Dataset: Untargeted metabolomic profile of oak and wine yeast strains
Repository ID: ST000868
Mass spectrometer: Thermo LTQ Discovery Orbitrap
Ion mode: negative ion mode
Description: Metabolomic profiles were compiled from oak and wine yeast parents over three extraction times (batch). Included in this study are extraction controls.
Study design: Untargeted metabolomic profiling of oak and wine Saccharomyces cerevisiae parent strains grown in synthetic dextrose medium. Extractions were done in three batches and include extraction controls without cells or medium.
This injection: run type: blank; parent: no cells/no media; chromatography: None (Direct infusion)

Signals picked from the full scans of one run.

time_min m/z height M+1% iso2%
0.40 656.116 4.4e5 - -
0.40 448.275 3.9e4 - -
0.41 656.841 1.1e5 - -
0.41 657.026 8.0e4 - -
0.41 164.112 6.4e4 - -
0.41 72.949 4.7e4 - -
0.41 214.977 4.5e4 - -
0.41 103.058 3.8e4 - -
0.42 655.999 3.3e5 - -
0.42 164.052 1.1e5 - -
0.42 72.909 6.5e4 - -
0.42 485.673 4.4e4 - -
0.42 699.369 4.3e4 - -
0.42 260.880 3.7e4 - -
0.43 326.569 1.3e5 - -
0.43 163.957 3.5e4 - -
0.43 655.695 3.3e5 110 -
0.43 655.747 2.7e5 - -
0.43 655.814 2.6e5 142 -
0.43 163.946 6.6e4 - -
0.43 163.983 5.2e4 - -
0.44 656.166 4.3e5 - -
0.44 164.047 9.0e4 - -
0.44 679.374 4.5e4 - -
0.44 195.871 4.3e4 - -
0.44 316.879 3.6e4 - -
0.45 326.555 1.7e5 - -
0.45 164.104 9.1e4 - -
0.45 164.006 7.3e4 - -
0.45 420.855 3.8e4 - -
0.46 656.510 2.3e5 - -
0.46 164.109 1.0e5 - -
0.46 164.122 1.0e5 - -
0.46 656.726 6.8e4 - -
0.46 72.943 5.2e4 - -
0.46 326.515 4.3e4 - -
0.47 326.540 2.1e5 - -
0.47 182.932 4.4e4 - -
0.47 398.874 3.6e4 - -
0.47 199.171 3.5e4 - -
0.47 656.369 4.1e5 - -
0.47 655.974 3.2e5 - -
0.47 118.943 3.2e4 - -
0.48 656.542 4.0e5 - -
0.48 656.650 3.6e5 - -
0.48 656.577 3.3e5 - -
0.48 164.158 1.1e5 - -
0.48 72.957 6.8e4 - -
0.48 156.945 5.9e4 - -
0.48 72.962 5.8e4 - -
0.48 326.574 4.2e4 - -
0.48 354.867 2.6e4 - -
0.49 72.967 6.3e4 - -
0.49 72.979 4.9e4 - -
0.49 274.882 4.0e4 - -
0.49 220.937 3.6e4 - -
0.50 164.096 8.7e4 - -
0.50 72.927 6.9e4 - -
0.50 72.928 6.5e4 - -
0.50 197.073 3.0e4 - -
0.51 656.053 3.9e5 - -
0.51 655.941 2.8e5 - -
0.51 656.200 2.3e5 - -
0.51 655.905 1.5e5 - -
0.51 164.023 1.2e5 - -
0.51 164.068 1.0e5 - -
0.51 72.895 8.0e4 - -
0.51 656.256 5.6e5 - -
0.51 656.353 2.2e5 - -
0.51 655.771 9.5e4 155 -
0.51 195.859 5.4e4 - -
0.51 352.226 5.0e4 - -
0.52 656.676 2.6e5 - -
0.52 164.162 1.0e5 - -
0.52 164.185 1.0e5 - -
0.52 72.965 5.3e4 - -
0.52 322.888 4.3e4 - -
0.53 656.386 2.4e5 100 -
0.53 326.526 2.0e5 - -
0.53 164.117 7.0e4 - -
0.53 72.943 6.9e4 - -
0.54 656.475 4.2e5 - -
0.54 656.615 2.6e5 - -
0.55 164.103 9.3e4 - -
0.55 72.955 5.7e4 - -
0.55 72.976 5.1e4 - -
0.55 338.862 3.0e4 - -
0.55 656.588 3.2e5 - -
0.55 164.029 6.6e4 - -
0.55 72.952 6.2e4 - -
0.55 164.138 6.0e4 - -
0.56 164.071 8.5e4 - -
0.56 164.141 6.6e4 - -
0.56 72.953 4.3e4 - -
0.57 656.097 2.5e5 - -
0.57 656.031 1.9e5 - -
0.57 657.220 4.5e4 - -
0.58 656.149 4.6e5 - -
0.58 655.946 2.7e5 - -
0.58 655.997 2.5e5 - -
0.58 326.565 6.0e4 - -
0.58 72.893 5.2e4 - -
0.59 656.457 4.6e5 - -
0.59 656.832 1.3e5 - -
0.59 164.091 1.1e5 - -
0.59 72.944 5.0e4 - -
0.59 72.963 4.0e4 - -
0.59 72.971 3.9e4 - -
0.59 164.127 9.1e4 - -
0.59 72.949 6.9e4 - -
0.59 164.134 6.3e4 - -
0.59 72.958 6.1e4 - -
0.59 72.947 5.1e4 - -
0.59 72.950 4.9e4 - -
0.59 72.955 3.8e4 - -
0.60 656.681 3.5e5 - -
0.60 656.566 2.6e5 - -
0.60 656.653 2.5e5 - -
0.60 326.536 2.1e5 - -
0.60 164.179 8.9e4 - -
0.60 164.156 8.4e4 - -
0.60 72.959 6.5e4 - -
0.60 164.174 6.1e4 - -
0.60 164.211 5.4e4 - -
0.60 164.198 5.1e4 - -
0.60 72.981 4.9e4 - -
0.60 699.430 4.4e4 - -
0.60 72.993 3.8e4 - -
0.60 164.207 3.7e4 - -
0.60 72.985 3.2e4 - -
0.60 356.852 3.0e4 - -
0.61 656.426 4.5e5 - -
0.61 656.488 4.0e5 - -
0.61 656.703 2.5e5 - -
0.61 164.100 1.3e5 - -
0.61 656.754 1.0e5 - -
0.61 72.929 6.1e4 - -
0.61 164.169 5.9e4 - -
0.61 72.973 4.8e4 - -
0.61 298.914 3.7e4 - -
0.61 87.609 3.0e4 - -
0.62 656.635 2.3e5 - -
0.62 656.812 1.4e5 - -
0.62 164.074 9.9e4 - -
0.62 164.103 9.8e4 - -
0.62 72.935 8.3e4 - -
0.62 164.096 6.6e4 - -
0.62 72.937 6.2e4 - -
0.62 164.078 4.9e4 - -
0.62 257.053 4.8e4 - -
0.62 216.923 4.5e4 - -
0.63 164.150 5.3e4 - -
0.63 72.941 4.9e4 - -
0.64 398.874 2.7e4 - -
0.65 655.957 5.0e5 - -
0.65 656.011 2.8e5 - -
0.65 656.083 2.7e5 - -
0.65 655.870 1.9e5 - -
0.65 72.922 6.6e4 - -
0.65 72.882 5.5e4 - -
0.65 224.907 2.9e4 - -
0.66 655.657 1.7e5 - -
0.66 72.848 3.1e4 - -
0.66 72.829 2.0e4 - -
0.67 326.572 7.3e4 - -
0.67 164.058 7.0e4 - -
0.67 396.252 2.6e4 - -
0.68 655.502 7.5e4 - -
0.68 656.173 4.0e5 - -
0.68 164.043 1.1e5 - -
0.68 164.053 9.3e4 - -
0.68 83.048 2.8e4 - -
0.69 655.590 1.5e5 - -
0.69 214.977 5.1e4 - -
0.69 699.419 4.2e4 - -
0.69 72.845 3.3e4 - -
0.69 81.634 2.2e4 - -
0.70 656.424 3.9e5 - -
0.70 656.343 2.9e5 - -
0.70 656.554 1.1e5 - -
0.70 164.114 8.1e4 - -
0.70 164.125 7.9e4 - -
0.70 72.942 6.4e4 - -
0.72 164.005 8.7e4 - -
0.72 655.367 4.3e4 - -
0.74 655.533 1.9e5 - -
